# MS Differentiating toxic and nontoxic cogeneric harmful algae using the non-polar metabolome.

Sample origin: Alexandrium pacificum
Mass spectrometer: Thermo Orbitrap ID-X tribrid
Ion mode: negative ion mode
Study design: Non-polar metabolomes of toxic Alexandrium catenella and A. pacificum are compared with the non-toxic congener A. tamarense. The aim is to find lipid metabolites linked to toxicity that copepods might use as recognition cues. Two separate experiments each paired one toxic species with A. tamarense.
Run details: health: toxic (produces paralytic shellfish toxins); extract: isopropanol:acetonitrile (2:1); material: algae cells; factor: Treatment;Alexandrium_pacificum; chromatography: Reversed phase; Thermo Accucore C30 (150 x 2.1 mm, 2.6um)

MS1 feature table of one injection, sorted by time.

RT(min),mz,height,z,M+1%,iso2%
3.10,672.497,3.8e5,1,46,-
3.10,678.495,3.8e5,1,34,-
3.10,767.478,3.7e5,-,-,-
3.10,605.397,3.1e5,-,-,-
3.10,231.932,2.9e5,-,-,-
3.10,816.481,2.4e5,-,-,-
3.10,159.975,2.2e5,-,-,-
3.10,619.436,1.9e5,-,-,-
3.10,724.581,1.8e5,-,-,-
3.10,823.667,1.5e5,-,-,-
3.11,625.541,3.3e5,1,43,-
3.11,384.190,2.6e5,-,-,-
3.11,702.472,2.5e5,-,-,-
3.11,861.514,1.8e5,-,-,-
3.11,752.613,1.6e5,-,-,-
3.11,790.548,7.6e5,1,61,-
3.11,581.515,5.6e5,-,-,-
3.11,788.486,4.5e5,-,-,-
3.11,669.452,3.9e5,1,53,-
3.11,791.511,3.6e5,1,54,-
3.11,796.504,3.3e5,-,-,-
3.11,283.265,3.1e5,-,-,-
3.11,1543.057,2.8e5,1,132,-
3.11,855.595,2.6e5,1,70,-
3.11,760.454,2.5e5,-,-,-
3.11,795.506,2.1e5,-,-,-
3.11,1253.773,1.8e5,-,-,-
3.11,738.597,1.7e5,-,-,-
3.11,647.525,1.6e5,-,-,-
3.11,723.615,1.6e5,-,-,-
3.11,1291.955,1.5e5,-,-,-
3.11,750.597,1.5e5,-,-,-
3.11,749.569,1.5e5,-,-,-
3.11,1212.916,1.4e5,-,-,-
3.11,716.485,1.4e5,-,-,-
3.12,1674.102,2.8e5,-,-,-
3.12,648.484,1.6e5,-,-,-
3.13,662.446,8.2e5,-,-,-
3.13,663.448,6.0e5,1,33,-
3.13,840.568,4.2e5,-,-,-
3.13,173.436,2.1e5,-,-,-
3.14,729.468,2.1e5,-,-,-
3.14,763.388,1.7e5,-,-,-
3.14,743.558,1.7e5,-,-,-
3.15,574.414,9.9e5,1,29,-
3.15,741.471,9.4e5,1,53,13
3.15,1559.981,8.7e5,1,97,49
3.15,866.579,8.7e5,1,57,-
3.15,813.483,7.8e5,1,45,-
3.15,939.530,7.7e5,1,60,18
3.15,703.456,5.3e5,1,44,30
3.15,1055.595,3.2e5,1,76,-
3.15,1031.595,2.7e5,-,-,-
3.15,705.604,2.0e5,-,-,-
3.15,730.475,1.9e5,-,-,-
3.15,779.641,1.6e5,-,-,-
3.15,724.488,1.5e5,-,-,-
3.15,767.641,1.4e5,-,-,-
3.16,549.490,7.3e5,1,36,-
3.16,481.463,4.5e5,1,39,-
3.16,742.498,3.5e5,-,-,-
3.16,299.099,3.0e5,-,-,-
3.16,821.652,2.7e5,-,-,-
3.16,173.435,2.4e5,-,-,-
3.16,775.516,2.2e5,1,54,-
3.16,793.656,2.1e5,-,-,-
3.16,696.542,2.0e5,-,-,-
3.16,849.683,1.7e5,-,-,-
3.16,522.462,1.7e5,-,-,-
3.16,675.557,1.7e5,-,-,-
3.16,553.520,1.6e5,-,-,-
3.16,682.571,1.6e5,-,-,-
3.16,780.644,1.4e5,-,-,-
3.16,729.516,1.4e5,-,-,-
3.17,651.557,9.9e5,1,44,11
3.17,641.478,7.4e5,1,50,-
3.17,1527.943,7.1e5,1,91,48
3.17,621.546,6.3e5,-,-,-
3.17,693.567,5.9e5,-,-,-
3.17,665.572,5.6e5,1,42,-
3.17,649.541,5.3e5,1,45,-
3.17,677.572,4.1e5,1,51,-
3.17,619.530,4.0e5,1,51,-
3.17,495.370,3.8e5,-,-,-
3.17,195.811,3.7e5,-,-,-
3.17,728.459,3.4e5,-,-,-
3.17,695.583,3.3e5,1,49,-
3.17,692.421,3.1e5,-,-,-
3.17,605.515,3.0e5,-,-,-
3.17,638.544,3.0e5,-,-,-
3.17,751.610,2.9e5,-,-,-
3.17,766.547,2.8e5,1,44,-
3.17,582.518,2.4e5,-,-,-
3.17,1254.828,2.3e5,-,-,-
3.17,719.619,2.2e5,-,-,-
3.17,719.583,2.2e5,-,-,-
3.17,425.400,2.0e5,-,-,-
3.17,1584.983,2.0e5,-,-,-
3.17,293.176,1.9e5,-,-,-
3.17,920.647,1.4e5,-,-,-
3.18,686.477,9.4e5,1,37,32
3.18,453.395,8.9e5,1,37,-
3.18,493.427,7.5e5,1,41,-
3.18,831.455,7.3e5,1,39,-
3.18,411.384,6.9e5,1,29,-
3.18,664.479,6.7e5,1,42,-
3.18,481.427,5.9e5,1,33,-
3.18,707.583,5.7e5,1,37,-
3.18,423.384,5.1e5,1,24,-
3.18,563.504,4.7e5,-,-,-
3.18,607.567,4.3e5,1,44,-
3.18,170.833,4.2e5,-,-,-
3.18,197.808,4.1e5,-,-,-
3.18,608.534,3.7e5,-,-,-
3.18,663.557,3.6e5,-,-,-
3.18,765.625,3.3e5,1,43,-
3.18,733.574,3.2e5,-,-,-
3.18,955.564,3.1e5,-,-,-
3.18,721.599,3.1e5,-,-,-
3.18,168.836,3.1e5,-,-,-
3.18,633.546,2.9e5,-,-,-
3.18,749.631,2.6e5,1,69,-
3.18,769.464,2.5e5,-,-,-
3.18,735.578,2.1e5,1,65,-
3.18,693.531,1.9e5,-,-,-
3.18,565.447,1.7e5,-,-,-
3.18,727.456,1.7e5,-,-,-
3.18,747.614,1.7e5,-,-,-
3.18,736.618,1.7e5,-,-,-
3.18,592.502,1.6e5,-,-,-
3.18,665.609,1.6e5,-,-,-
3.18,608.497,1.5e5,-,-,-
3.18,761.631,1.4e5,-,-,-
3.19,665.463,8.1e5,1,41,-
3.19,741.495,6.4e5,-,-,-
3.19,1535.981,5.5e5,1,81,50
3.19,580.502,4.4e5,-,-,-
3.19,711.505,3.5e5,1,59,-
3.19,634.469,3.2e5,1,38,-
3.19,199.805,2.9e5,-,-,-
3.19,172.830,2.6e5,-,-,-
3.19,647.453,2.5e5,1,49,-
3.19,661.578,2.3e5,-,-,-
3.19,485.433,2.2e5,-,-,-
3.19,733.599,2.0e5,-,-,-
3.19,508.446,1.7e5,-,-,-
3.19,887.532,1.7e5,-,-,-
3.19,591.535,1.6e5,-,-,-
3.20,479.411,9.1e5,1,37,-
3.20,839.564,6.9e5,-,-,-
3.20,650.500,4.6e5,1,54,-
3.20,1143.633,3.6e5,1,52,-
3.20,606.554,1.8e5,-,-,-
3.20,656.466,1.8e5,-,-,-
3.20,789.483,1.7e5,-,-,-
3.20,914.579,1.6e5,-,-,-
3.21,981.580,4.7e5,1,60,-
3.21,885.499,4.3e5,1,48,-
3.21,600.430,4.0e5,1,34,-
3.21,807.482,2.3e5,1,56,60
3.21,638.446,1.6e5,-,-,-
3.22,1636.067,2.9e5,1,40,-
3.22,877.216,2.3e5,-,-,-
3.22,1111.589,2.1e5,-,-,-
3.22,1689.109,3.1e5,1,103,-
3.22,838.519,1.9e5,-,-,-
3.22,766.483,1.6e5,-,-,-
3.22,721.469,1.5e5,-,-,-
3.23,906.567,3.4e5,1,51,-
3.23,1915.198,3.3e5,1,119,78
3.23,1065.271,2.6e5,-,-,-
3.23,931.688,1.9e5,1,77,-
3.23,772.558,1.5e5,1,59,-
3.24,984.582,5.1e5,1,68,-
3.24,731.558,3.0e5,1,52,-
3.25,828.548,4.1e5,1,44,-
3.25,837.516,3.7e5,-,-,-
3.25,931.564,3.5e5,1,53,-
3.27,791.487,8.6e5,1,51,17
3.27,1688.161,5.2e5,1,105,72
3.27,740.532,2.6e5,1,41,-
3.27,739.479,2.1e5,1,40,-
3.27,779.641,1.9e5,-,-,-
3.27,751.467,1.6e5,-,-,-
3.28,493.463,2.9e5,-,-,-
3.28,569.421,1.6e5,-,-,-
3.29,839.498,8.0e5,1,52,-
3.29,691.455,5.6e5,1,35,-
3.29,575.504,3.7e5,1,41,-
3.29,1639.093,3.7e5,1,111,64
3.29,668.555,1.8e5,-,-,-
3.29,735.651,1.8e5,-,-,-
3.29,606.518,1.5e5,-,-,-
3.30,1588.129,7.6e5,1,105,60
3.30,743.511,7.1e5,1,42,-
3.30,935.514,3.4e5,1,52,-
3.30,806.535,2.7e5,1,49,-
3.30,715.479,2.5e5,1,48,-
3.30,733.599,1.7e5,-,-,-
3.30,679.479,1.5e5,-,-,-
